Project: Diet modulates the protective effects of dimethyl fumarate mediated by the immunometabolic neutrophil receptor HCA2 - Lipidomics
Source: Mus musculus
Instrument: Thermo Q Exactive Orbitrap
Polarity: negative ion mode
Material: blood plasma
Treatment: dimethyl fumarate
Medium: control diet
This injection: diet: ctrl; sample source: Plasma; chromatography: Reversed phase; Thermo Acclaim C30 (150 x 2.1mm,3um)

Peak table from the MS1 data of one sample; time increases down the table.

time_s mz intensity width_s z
753 1154.578 8.7e4 21 1
753 822.570 7.8e4 11 -
753 1320.524 7.7e4 22 -
755 965.623 3.6e5 16 1
755 810.605 2.7e5 26 1
755 725.561 1.1e5 11 -
755 1169.585 8.6e4 11 -
755 1467.895 8.0e4 11 -
758 897.635 6.5e5 16 1
758 769.625 6.0e5 16 1
758 1277.813 3.3e5 14 1
758 1033.611 2.1e5 16 1
758 501.433 2.0e5 11 1
758 1101.598 1.5e5 16 -
758 1632.958 8.9e4 11 1
758 1502.882 7.7e4 20 -
761 906.626 6.1e5 18 1
761 1455.379 5.7e5 11 -
761 610.543 4.8e5 15 1
761 564.537 3.3e5 11 -
761 892.647 3.3e5 20 1
761 1658.841 3.3e5 11 1
761 1523.366 3.3e5 11 1
761 1488.872 2.6e5 11 2
761 714.511 1.9e5 11 -
761 1536.879 1.9e5 14 1
761 1490.373 1.9e5 11 -
761 1557.360 1.8e5 11 2
761 1591.354 1.8e5 16 -
761 932.678 1.3e5 11 1
761 1496.885 1.1e5 11 1
761 1726.827 1.0e5 11 1
761 885.915 8.3e4 11 2
761 974.613 8.0e4 11 -
761 1604.871 7.9e4 11 1
763 743.608 6.7e5 15 1
763 1010.556 5.5e5 15 1
763 871.621 4.9e5 24 1
763 908.640 4.0e5 18 -
763 1078.544 3.5e5 15 1
